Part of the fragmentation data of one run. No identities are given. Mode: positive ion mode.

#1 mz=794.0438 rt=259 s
89.0156 712
117.0530 271
133.0507 999
134.0536 120
144.0433 235
166.0586 240
175.0672 148
177.0839 622
188.0770 191
221.1128 187
283.1587 151
377.2048 128
791.5728 122
794.0435 114

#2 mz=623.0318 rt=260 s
289.9258 57
331.9403 104
351.9474 66
393.9604 179
413.9679 106
415.9644 130
455.9803 181
457.9775 69
475.9883 215
477.9834 340
540.0030 871
541.0055 111
558.0143 293
623.0322 999

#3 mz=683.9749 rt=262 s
89.0161 658
117.0528 180
133.0504 999
144.0430 322
166.0603 194
177.0836 652
188.0752 216
210.0911 98
221.1157 176
283.1552 114
333.1753 118
357.1353 212
377.2050 201
421.2345 142

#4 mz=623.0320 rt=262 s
331.9390 74
351.9459 55
353.9435 38
393.9605 148
413.9680 126
415.9633 116
455.9812 151
457.9768 46
475.9881 167
477.9836 322
540.0027 816
541.0053 106
558.0148 262
623.0318 999

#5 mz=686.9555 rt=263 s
117.0534 288
133.0497 267
157.0917 92
175.1036 162
177.0828 173
233.1510 124
357.1343 510
358.1377 156
377.1999 108
389.2416 122
447.2880 91
563.3743 87
685.4302 296
686.9542 999

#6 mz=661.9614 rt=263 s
89.0157 600
117.0520 196
133.0504 999
144.0435 199
166.0595 248
177.0830 678
221.1143 168
377.2010 244
495.2603 448
551.3235 607
552.3312 206
607.3912 390
659.4767 218
660.4573 211

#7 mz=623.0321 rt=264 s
331.9395 86
393.9608 166
413.9700 102
415.9636 108
455.9807 143
475.9883 176
477.9850 291
540.0037 796
541.0072 101
558.0137 270
620.4122 749
620.9135 673
621.4148 267
623.0327 999

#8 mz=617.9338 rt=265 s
89.0156 363
133.0500 608
144.0439 292
166.0595 147
177.0833 403
188.0770 138
221.1152 140
377.2020 107
475.9906 117
477.9839 281
540.0029 999
558.0114 270
613.3438 102
615.4455 152

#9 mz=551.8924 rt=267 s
85.0564 123
89.0157 626
133.0509 999
144.0437 380
166.0599 300
177.0831 534
188.0770 171
221.1135 226
232.1085 114
283.1588 155
333.1770 181
377.2061 235
421.2311 136
525.2820 150

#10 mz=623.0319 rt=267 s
289.9255 46
331.9397 80
351.9469 56
393.9612 153
413.9697 96
415.9627 97
455.9811 153
457.9767 41
475.9870 164
477.9838 286
540.0032 762
541.0066 90
558.0141 264
623.0322 999

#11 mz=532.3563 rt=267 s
89.0149 48
133.0500 81
144.0428 30
166.0604 22
177.0826 48
178.0865 15
188.0748 14
221.1142 18
283.1562 16
363.1621 16
377.2045 24
421.2339 14
525.2827 26
532.3566 999

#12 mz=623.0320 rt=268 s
289.9258 50
331.9388 69
351.9477 68
393.9612 158
413.9678 119
415.9639 104
455.9802 132
457.9763 50
475.9880 161
477.9836 307
540.0027 762
541.0043 101
558.0148 296
623.0324 999

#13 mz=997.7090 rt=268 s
89.0156 26
117.0525 8
133.0496 57
175.0682 7
177.0844 18
221.1147 6
222.1263 5
309.1781 5
355.1378 7
622.0370 9
993.7593 16
994.7620 13
995.7257 10
997.7098 999

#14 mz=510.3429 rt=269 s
89.0155 95
109.0627 41
124.0519 108
125.0950 57
133.0500 136
139.0761 46
153.0578 50
177.0843 78
283.1565 62
377.2072 59
391.1845 46
481.2662 44
507.2935 57
510.3420 999

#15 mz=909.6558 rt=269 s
89.0159 12
133.0507 20
177.0841 11
905.7061 7
906.7064 10
909.6554 999

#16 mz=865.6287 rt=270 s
89.0158 8
133.0504 16
177.0832 8
862.6799 7
865.6287 999

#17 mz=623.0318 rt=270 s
289.9249 55
331.9401 80
351.9464 59
393.9607 170
413.9680 96
415.9645 109
455.9812 135
457.9770 50
475.9880 150
477.9828 339
540.0024 799
541.0062 97
558.0143 295
623.0321 999

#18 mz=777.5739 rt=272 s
89.0160 7
133.0501 9
777.5746 999

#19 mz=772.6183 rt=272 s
85.0563 81
89.0157 584
117.0527 101
133.0502 999
177.0836 638
221.1152 128
253.2693 68
297.2992 74
341.3279 135
385.3564 85
503.3022 69
755.5913 228
756.5939 92
772.6198 431

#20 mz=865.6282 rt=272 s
89.0152 29
117.0533 14
124.0479 12
125.0554 14
133.0506 33
157.0899 12
177.0830 24
365.1857 13
417.1658 12
531.3457 12
622.0201 22
699.9782 13
863.6021 39
865.6293 999

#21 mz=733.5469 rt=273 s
733.5471 999

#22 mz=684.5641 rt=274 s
85.0565 119
89.0158 644
111.0772 63
117.0524 78
133.0502 999
177.0834 548
221.1153 120
341.3291 105
355.1413 58
385.3578 86
415.2445 125
667.5381 214
668.5414 85
684.5646 175

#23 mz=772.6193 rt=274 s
85.0558 276
89.0159 719
115.0361 242
117.0516 599
124.0480 178
133.0493 999
161.0862 179
175.1052 276
177.0842 636
184.0460 370
221.1127 320
265.1418 187
435.2736 171
772.6307 324

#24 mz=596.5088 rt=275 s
71.0371 60
85.0564 158
89.0154 591
117.0517 62
133.0503 999
134.0534 62
171.1077 64
177.0831 386
221.1141 81
239.1274 71
310.2959 102
327.1888 151
579.4833 202
580.4843 85

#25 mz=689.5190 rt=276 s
109.0606 13
115.0374 14
124.0480 19
133.0493 23
184.0452 22
355.1407 58
357.1354 171
358.1376 40
375.1462 18
686.4368 25
686.4946 15
687.4359 14
687.5012 63
689.5193 999

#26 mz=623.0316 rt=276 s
289.9271 45
331.9392 67
351.9470 57
393.9605 145
413.9664 96
415.9628 116
455.9801 143
457.9759 40
475.9881 168
477.9843 283
540.0026 817
541.0070 85
558.0134 282
623.0316 999

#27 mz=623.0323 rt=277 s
289.9276 40
331.9400 75
351.9473 54
393.9600 139
413.9669 103
415.9629 103
455.9795 139
457.9771 47
475.9877 163
477.9828 287
540.0026 818
541.0055 97
558.0140 276
623.0320 999

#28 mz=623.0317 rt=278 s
331.9405 88
351.9474 63
353.9442 48
393.9606 178
413.9680 133
415.9634 117
455.9803 163
457.9764 66
475.9878 185
477.9831 329
540.0027 860
541.0059 104
558.0143 296
623.0319 999

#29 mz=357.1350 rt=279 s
81.0239 38
87.9773 59
97.0212 39
109.0615 42
111.0436 36
113.0222 33
123.0446 36
124.0474 35
151.0760 31
169.0562 34
354.3623 65
355.1388 58
355.3632 58
357.1365 999

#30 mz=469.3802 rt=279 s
81.0235 22
93.0274 41
95.0432 20
97.0587 20
123.0435 37
123.0788 30
124.0502 130
125.0580 42
135.0797 36
149.0632 28
161.1023 20
177.1348 22
467.3614 35
469.3803 999

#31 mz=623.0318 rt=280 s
289.9256 51
331.9393 88
351.9472 71
393.9602 173
413.9682 128
415.9643 120
455.9810 181
457.9763 60
475.9869 195
477.9842 347
540.0024 901
541.0064 100
558.0131 287
623.0320 999

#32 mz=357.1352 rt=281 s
87.9775 74
95.0438 37
99.0015 57
109.0266 35
111.0420 42
119.0481 39
123.0469 35
137.0606 38
139.0755 36
142.9035 38
153.0563 63
153.0941 36
175.0798 39
357.1355 999

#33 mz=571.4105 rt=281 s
80.9854 83
115.0733 477
117.0529 322
173.1240 999
174.1286 105
175.1035 106
231.1730 167
311.2058 102
369.2479 165
371.2288 162
387.2617 102
429.2717 85
487.3167 90
543.3870 106

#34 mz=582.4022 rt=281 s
115.0727 31
116.0750 9
117.0532 9
123.0432 14
124.0503 14
173.1254 34
174.1256 7
185.1101 9
231.1743 8
429.2774 11
487.3236 9
537.2963 12
558.0113 54
582.4027 999

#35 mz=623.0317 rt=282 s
289.9261 60
331.9391 103
351.9464 71
393.9607 201
413.9680 113
415.9633 121
455.9808 157
457.9751 56
475.9877 188
477.9836 339
540.0029 893
541.0060 105
558.0135 307
623.0320 999

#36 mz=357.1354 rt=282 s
81.0269 58
87.9776 97
100.0345 58
109.0248 83
113.0208 83
119.0430 56
123.0425 83
125.0574 68
137.0626 96
139.0392 52
169.0524 53
183.0730 47
354.3633 104
357.1342 999

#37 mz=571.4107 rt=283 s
115.0730 444
117.0524 212
124.0494 147
173.1245 999
231.1720 131
369.2491 176
371.2252 105
387.2602 101
427.2864 106
429.2703 135
485.3434 124
487.3228 129
569.3018 179
569.4326 289

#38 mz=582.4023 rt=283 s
109.0603 17
117.0514 13
124.0481 22
139.0443 19
149.1011 17
169.0541 14
173.1236 63
369.2450 14
475.9859 13
500.3588 15
537.3032 19
558.0150 71
579.4470 16
582.4010 999

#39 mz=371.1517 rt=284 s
95.0437 27
97.0221 26
101.0171 40
109.0241 62
109.0610 58
119.0491 26
123.0058 30
123.0429 118
147.0834 47
149.0981 31
158.1244 29
338.1965 33
368.4176 44
371.1517 999

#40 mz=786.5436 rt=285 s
117.0531 170
122.0585 175
124.0497 628
133.0501 94
175.1033 115
495.2575 124
505.3272 69
551.3281 254
552.3317 95
607.3910 369
608.3961 166
663.4583 303
664.4625 174
786.5453 999

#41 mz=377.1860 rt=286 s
89.0165 30
95.0442 51
109.0633 30
121.0656 39
123.0421 156
123.0784 43
124.0502 66
125.0611 29
137.0617 45
139.0802 41
141.0555 31
175.1264 29
297.2238 999
298.2302 124

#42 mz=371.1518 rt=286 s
97.0210 92
107.0437 97
108.0316 61
111.0412 68
123.0435 107
137.0607 117
139.0431 113
159.0855 63
167.0383 85
200.1728 104
284.9928 89
368.3747 69
368.4115 120
371.1512 999

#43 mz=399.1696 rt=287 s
97.0207 24
107.0456 18
109.0616 25
123.0418 17
124.0480 22
139.0421 17
139.0804 16
142.9043 219
149.0987 17
169.0614 22
319.2069 52
340.3477 20
397.2983 17
399.1689 999

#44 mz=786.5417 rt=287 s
117.0527 224
122.0592 115
124.0497 971
133.0504 173
175.1036 129
186.0957 106
495.2615 130
551.3243 302
552.3255 132
607.3883 504
608.3965 181
663.4535 441
664.4634 224
786.5433 999

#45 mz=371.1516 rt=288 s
91.0135 55
95.0426 79
105.0273 53
109.0607 103
113.0205 58
123.0426 142
123.0784 79
124.0494 82
137.0615 127
137.0960 51
155.0771 49
285.9932 76
368.4175 149
371.1515 999

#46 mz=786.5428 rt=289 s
117.0522 194
122.0587 248
124.0500 999
177.0832 129
184.0468 97
495.2597 171
551.3219 312
552.3286 109
607.3903 572
608.3955 146
611.9294 152
663.4533 600
664.4570 257
786.5503 811

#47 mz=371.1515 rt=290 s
105.0277 50
107.0470 53
110.0656 38
121.0645 79
123.0429 113
123.0806 65
124.0503 67
137.0655 43
139.0400 40
147.0832 39
151.0418 39
153.0576 52
368.4129 42
371.1508 999

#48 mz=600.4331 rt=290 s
115.0723 340
117.0524 348
124.0488 94
173.1242 999
174.1282 139
175.1030 174
231.1736 159
233.1540 125
311.2044 82
369.2495 87
371.2305 104
427.2935 72
429.2716 181
445.3059 87

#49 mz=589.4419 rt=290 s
115.0358 189
115.0722 268
117.0517 999
118.0569 205
124.0481 258
173.1238 467
175.1041 450
233.1520 207
310.2955 232
322.2397 272
393.3293 134
558.0159 460
559.0143 128
586.0438 139

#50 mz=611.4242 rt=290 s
115.0728 30
123.0427 17
124.0504 28
173.1244 84
231.1720 16
340.1414 20
439.1969 74
440.1945 16
495.2652 51
505.3279 19
551.3314 28
552.3250 17
609.3035 15
611.4250 999

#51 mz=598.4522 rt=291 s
115.0733 536
117.0528 302
124.0500 99
173.1240 999
174.1277 164
175.1038 172
231.1733 118
233.1538 115
311.2042 82
369.2518 156
371.2278 85
429.2735 137
487.3229 96
543.3767 91

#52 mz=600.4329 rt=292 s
80.9843 68
115.0732 483
117.0526 294
124.0495 105
173.1242 999
174.1293 102
175.1039 116
231.1729 154
233.1522 100
369.2530 84
371.2280 135
429.2716 129
445.3051 74
485.3436 87

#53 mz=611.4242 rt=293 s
173.1239 54
383.1333 182
384.1345 40
439.1965 999
440.1989 295
441.2039 58
495.2616 739
496.2644 288
497.2636 66
551.3257 358
552.3339 112
609.3278 35
609.3689 33
611.4256 436

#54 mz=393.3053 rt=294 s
109.0616 40
134.0611 94
183.0889 43
197.1057 43
199.0858 47
215.1172 39
224.1320 54
241.1374 57
253.1389 179
254.1420 41
267.1553 91
268.1631 999
269.1672 270
393.3058 553

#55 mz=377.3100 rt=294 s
69.0205 351
83.0398 272
107.0449 236
155.0522 450
157.0707 235
169.0693 260
183.0882 333
199.1223 263
211.1238 396
237.1415 471
251.1615 494
252.1660 999
253.1730 529
339.1441 262

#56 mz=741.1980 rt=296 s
149.0109 123
167.0252 415
225.0211 192
239.0732 359
281.0330 89
284.9916 119
299.0452 999
300.0461 299
301.0443 142
344.9632 166
355.0574 177
359.0171 570
360.0180 169
415.0281 216

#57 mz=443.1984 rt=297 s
123.0433 50
123.0794 21
124.0498 66
125.0564 24
135.0847 18
137.0618 32
139.0421 20
142.9042 250
149.0663 19
149.0995 19
363.2398 40
440.3839 85
441.3808 35
443.1974 999

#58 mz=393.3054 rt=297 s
97.0224 68
121.0646 48
148.9888 71
183.0886 60
209.1062 48
211.1248 50
214.1098 54
224.1315 67
253.1391 195
254.1401 77
267.1549 70
268.1642 999
269.1674 196
393.3080 294

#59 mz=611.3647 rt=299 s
311.0680 12
367.1351 27
387.1041 97
388.1089 22
443.1699 357
444.1719 110
445.1761 10
499.2349 999
500.2387 352
501.2422 60
555.2992 235
556.3047 95
557.3060 20
611.3643 56

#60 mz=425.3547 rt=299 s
71.0371 167
81.0242 225
85.0562 189
97.0230 36
109.0243 229
123.0420 64
124.0498 117
127.0378 237
155.0380 999
156.0405 73
200.2100 43
341.2541 154
342.2579 143
343.2567 81

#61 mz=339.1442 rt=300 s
93.0246 72
95.0428 111
99.0019 95
103.0388 127
109.0243 79
109.0604 82
111.0421 114
123.0430 248
125.0211 126
142.9045 999
183.0713 82
195.1123 84
256.2448 77
339.1454 372

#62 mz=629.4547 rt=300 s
115.0728 458
117.0525 184
173.1243 999
174.1296 165
175.1044 135
231.1706 269
311.2000 109
339.1431 119
371.2273 144
385.2781 107
387.2588 110
429.2759 124
499.2296 96
627.4777 249

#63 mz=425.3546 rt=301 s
71.0374 192
81.0243 338
85.0563 182
109.0247 314
123.0421 42
124.0493 95
127.0388 361
139.0790 44
155.0380 999
156.0406 68
165.0605 44
173.0515 42
312.2184 38
341.2560 54

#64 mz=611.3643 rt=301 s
123.0431 49
124.0511 44
137.0628 26
385.2837 30
387.1044 103
388.1038 26
443.1697 331
444.1739 70
499.2343 999
500.2355 301
501.2395 50
555.2974 149
556.3054 91
609.3375 57

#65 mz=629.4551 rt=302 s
115.0727 489
117.0514 213
173.1242 999
174.1283 144
175.1031 94
231.1731 88
233.1518 97
311.2012 91
369.2520 69
429.2761 146
485.3384 77
487.3184 82
503.3495 80
627.4852 76

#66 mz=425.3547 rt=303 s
71.0369 154
79.0076 27
81.0239 398
85.0561 239
86.0596 27
109.0246 417
110.0296 38
123.0417 26
124.0489 33
127.0379 393
139.0777 45
155.0383 999
156.0419 105
173.0513 67

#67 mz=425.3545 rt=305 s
71.0370 147
81.0239 348
82.0275 19
85.0565 213
99.0379 19
109.0247 386
110.0291 34
123.0790 15
127.0387 384
127.1104 29
128.0425 27
155.0383 999
156.0417 77
173.0508 36

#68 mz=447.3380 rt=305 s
89.0145 21
95.0418 22
123.0433 41
124.0505 39
125.0598 20
148.9905 812
149.9953 106
167.0018 60
168.0059 17
321.1882 42
359.0089 22
445.3033 23
445.3521 35
447.3378 999

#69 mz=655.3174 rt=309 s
174.9864 92
180.9965 280
227.0243 102
257.0401 77
283.0926 241
313.1052 562
369.1706 680
370.1728 133
487.1238 211
543.1875 973
544.1918 367
599.2520 999
600.2560 405
655.3171 728

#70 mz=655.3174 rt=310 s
174.9852 73
180.9973 232
227.0237 136
283.0906 216
313.1045 562
314.1071 127
369.1712 637
370.1735 140
487.1238 195
543.1881 999
544.1915 252
599.2526 990
600.2548 375
655.3177 600

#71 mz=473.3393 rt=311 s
95.0413 12
123.0406 12
125.0220 18
199.1402 22
251.0264 183
252.0282 15
307.0940 170
308.0929 15
363.1604 123
364.1620 31
419.2240 13
470.3176 14
471.3283 19
473.3401 999

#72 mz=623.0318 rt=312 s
289.9268 53
331.9389 101
351.9473 70
393.9597 180
413.9678 125
415.9633 118
455.9799 180
457.9760 55
475.9873 216
477.9838 356
540.0031 902
541.0060 106
558.0139 306
623.0319 999

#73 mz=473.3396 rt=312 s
97.0210 16
107.0449 11
109.0630 14
123.0472 13
124.0482 20
251.0264 147
252.0302 18
307.0928 154
308.1012 14
363.1588 103
364.1672 26
471.3250 14
471.3641 13
473.3387 999

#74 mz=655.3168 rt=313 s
173.1245 114
174.9852 91
180.9968 326
227.0242 104
283.0927 180
313.1036 500
314.1086 104
369.1723 539
370.1754 150
543.1873 826
544.1934 231
599.2526 999
600.2562 300
655.3149 485

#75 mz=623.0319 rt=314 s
289.9257 53
331.9392 90
351.9477 61
393.9602 205
413.9672 124
415.9636 121
455.9793 161
457.9761 59
475.9883 173
477.9830 334
540.0023 910
541.0049 113
558.0157 304
623.0320 999

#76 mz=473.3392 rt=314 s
95.0425 29
97.0219 13
115.0371 14
123.0423 16
147.0841 14
169.0560 14
251.0267 196
252.0284 29
307.0938 244
308.0973 33
363.1612 200
364.1656 24
471.3550 22
473.3400 999

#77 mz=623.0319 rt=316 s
331.9393 75
351.9474 46
393.9613 146
413.9667 121
415.9626 107
429.3111 53
455.9811 140
457.9754 55
475.9875 164
477.9844 306
540.0028 812
541.0037 89
558.0136 268
623.0319 999

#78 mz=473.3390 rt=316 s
119.0467 9
122.0577 8
123.0424 10
179.0779 13
225.0905 40
251.0272 153
252.0328 10
307.0942 135
308.0965 11
348.1240 9
363.1611 86
364.1653 22
471.3250 12
473.3394 999

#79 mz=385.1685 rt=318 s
79.0080 27
97.0225 100
98.9428 71
99.0029 31
109.0247 157
109.0617 29
119.0201 22
121.0635 34
123.0437 68
147.0807 24
163.0811 37
185.1099 26
255.1086 27
385.1679 999

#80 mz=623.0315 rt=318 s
289.9257 44
331.9395 82
351.9495 73
393.9620 182
413.9687 118
415.9641 98
455.9801 139
475.9881 197
477.9821 327
540.0026 865
541.0064 108
558.0138 304
620.3143 59
623.0322 999

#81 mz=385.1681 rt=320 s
95.0411 38
97.0238 42
98.9443 30
107.0441 23
109.0254 53
119.0495 31
123.0430 25
123.0792 22
124.0499 27
137.0584 25
149.0621 15
382.3920 50
383.3964 18
385.1674 999

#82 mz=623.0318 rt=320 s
289.9261 63
331.9390 84
351.9478 59
393.9609 169
413.9670 110
415.9648 115
455.9806 140
475.9879 178
477.9837 300
540.0027 824
541.0048 96
558.0145 265
620.3121 51
623.0314 999

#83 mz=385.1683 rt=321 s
83.0404 24
95.0413 25
97.0236 40
98.9424 46
108.0396 21
123.0434 76
125.0227 31
137.0613 40
147.0462 22
183.0724 24
382.3939 65
383.2625 51
383.3971 33
385.1687 999

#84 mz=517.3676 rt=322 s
123.0420 62
124.0479 67
232.0540 48
246.0709 63
307.0912 55
325.0268 45
353.0616 57
363.1609 77
364.1641 49
449.1579 55
451.1595 102
474.1795 126
515.3510 63
517.3684 999

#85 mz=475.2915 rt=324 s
121.0635 46
123.0433 59
147.0847 39
225.0886 202
251.0264 999
252.0299 118
307.0937 897
308.0977 183
309.1023 48
363.1607 768
364.1638 224
419.2241 44
420.2307 42
473.3389 589

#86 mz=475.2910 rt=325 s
123.0417 96
124.0493 52
189.0127 61
191.0080 52
225.0865 44
251.0260 999
252.0330 151
307.0938 884
308.0952 215
315.1664 49
363.1606 768
364.1635 187
419.2262 81
473.3376 322

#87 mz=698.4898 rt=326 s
115.0738 32
117.0524 37
124.0500 34
137.0620 23
151.0485 23
173.1228 117
179.0782 28
231.1743 24
281.2270 42
289.2167 22
383.1798 23
385.1690 26
605.4196 36
698.4897 999

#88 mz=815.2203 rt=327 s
167.0257 529
225.0197 269
239.0740 798
284.9961 220
299.0451 999
300.0487 170
301.0465 254
355.0577 958
356.0568 440
359.0121 314
360.0172 159
415.0266 230
737.5058 905
738.5047 313

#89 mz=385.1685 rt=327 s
97.0233 40
98.9424 82
115.0359 37
123.0431 50
124.0506 139
137.0619 36
142.9041 600
144.9014 65
179.0411 31
303.2168 38
382.3984 57
383.1739 835
383.4000 39
385.1681 999

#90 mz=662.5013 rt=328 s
136.0264 999
137.0301 48
383.1289 51
439.1972 166
440.1999 52
495.2614 414
496.2633 121
497.2668 27
551.3260 319
552.3309 107
553.3311 22
607.3886 153
608.3959 60
662.5028 154

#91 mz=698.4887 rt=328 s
99.0032 36
117.0502 25
124.0504 30
173.1228 60
175.1036 39
179.0772 32
233.1463 32
281.2288 102
291.2145 21
383.1682 32
385.1661 49
619.4436 24
695.5653 22
698.4891 999

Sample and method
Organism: Pseudo-nitzschia multistriata
Mass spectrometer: impact HD
Preparation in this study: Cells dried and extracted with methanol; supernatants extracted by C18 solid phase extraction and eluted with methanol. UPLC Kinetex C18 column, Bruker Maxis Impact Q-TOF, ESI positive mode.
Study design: and exo-metabolomes of different Pseudo-nitzschia multistriata diatom strains were profiled by LC-MS/MS. Cell pellets (endometabolome) and culture medium extracts (exometabolome) from many strains were analysed, together with medium blanks and QC runs.
Material: culture supernatant (exometabolome)
Extract: methanol; C18 solid phase extraction
Dataset: Pseudo-nitzschia multistriata
Tags: Pseudo-nitzschia, Natural Products, Endometabolome, Exometabolome
MassIVE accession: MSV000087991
